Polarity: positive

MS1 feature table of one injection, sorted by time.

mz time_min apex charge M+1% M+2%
101.511 16.10 1.7e1 - - -
552.555 16.11 7.4e1 - - -
596.619 16.11 3.7e1 - - -
560.521 16.11 3.3e1 - - -
605.592 16.11 3.0e1 - - -
158.964 16.11 2.2e1 - - -
651.681 16.11 2.0e1 - - -
509.482 16.11 1.8e1 - - -
578.569 16.12 7.0e1 - - -
562.539 16.12 5.1e1 - - -
634.626 16.12 4.7e1 - - -
602.569 16.12 4.4e1 - - -
522.509 16.12 3.7e1 - - -
928.258 16.12 1.7e1 - - -
617.593 16.12 1.7e1 - - -
511.507 16.12 1.5e1 - - -
608.614 16.13 5.5e1 - - -
512.517 16.13 3.6e1 - - -
662.657 16.13 3.3e1 - - -
642.616 16.13 2.4e1 - - -
415.311 16.13 1.8e1 - - -
163.994 16.13 1.7e1 - - -
604.591 16.13 5.3e1 - - -
140.999 16.13 4.1e1 - - -
618.598 16.14 4.8e1 - - -
610.624 16.14 4.1e1 - - -
662.665 16.14 3.5e1 - - -
553.556 16.14 3.2e1 - - -
672.647 16.14 2.4e1 - - -
537.524 16.14 2.4e1 - - -
523.509 16.14 1.7e1 - - -
581.586 16.15 3.7e1 - - -
638.648 16.15 3.4e1 - - -
546.506 16.15 3.2e1 - - -
617.427 16.15 3.2e1 - - -
567.568 16.15 2.6e1 - - -
709.471 16.15 2.3e1 - - -
541.562 16.15 2.0e1 - - -
512.527 16.16 3.4e1 - - -
313.243 16.16 2.6e1 - - -
407.338 16.16 2.3e1 - - -
523.515 16.16 1.9e1 - - -
565.555 16.17 2.7e1 - - -
241.888 16.17 2.3e1 - - -
663.468 16.17 2.3e1 - - -
661.640 16.17 2.1e1 - - -
520.502 16.17 2.0e1 - - -
534.513 16.18 3.4e1 - - -
142.994 16.18 2.3e1 - - -
639.657 16.18 2.1e1 - - -
509.492 16.18 1.6e1 - - -
601.429 16.19 3.7e1 - - -
593.587 16.19 3.4e1 - - -
614.556 16.19 3.4e1 - - -
443.344 16.19 2.4e1 - - -
570.480 16.19 2.1e1 - - -
399.320 16.19 1.8e1 - - -
251.197 16.19 1.6e1 - - -
564.555 16.19 6.0e1 - - -
588.553 16.19 4.2e1 - - -
665.680 16.19 1.9e1 - - -
671.647 16.19 1.7e1 - - -
622.625 16.20 4.8e1 - - -
599.414 16.20 4.5e1 - - -
534.503 16.20 3.4e1 - - -
596.600 16.20 3.4e1 - - -
684.649 16.20 2.0e1 - - -
529.442 16.20 2.0e1 - - -
658.521 16.20 1.9e1 - - -
406.332 16.21 4.3e1 - - -
616.588 16.21 3.7e1 - - -
650.651 16.21 3.5e1 - - -
508.486 16.21 3.0e1 - - -
600.559 16.21 2.7e1 - - -
158.967 16.21 2.6e1 - - -
658.632 16.21 2.3e1 - - -
688.685 16.21 2.3e1 - - -
371.286 16.21 2.2e1 - - -
704.497 16.21 2.0e1 - - -
182.977 16.22 6.9e1 - - -
607.610 16.22 3.7e1 - - -
621.629 16.22 3.2e1 - - -
567.574 16.22 3.0e1 - - -
300.913 16.22 2.5e1 - - -
680.708 16.22 2.3e1 - - -
113.966 16.22 2.2e1 - - -
590.572 16.23 6.0e1 - - -
646.621 16.23 3.7e1 - - -
553.545 16.23 3.0e1 - - -
577.553 16.23 2.9e1 - - -
715.204 16.23 2.8e1 - - -
313.249 16.23 2.6e1 - - -
690.703 16.23 2.3e1 - - -
217.112 16.23 2.1e1 - - -
541.555 16.23 2.0e1 - - -
528.545 16.23 1.7e1 - - -
477.420 16.23 1.6e1 - - -
480.452 16.23 1.6e1 - - -
548.521 16.24 4.6e1 - - -
579.574 16.24 3.8e1 - - -
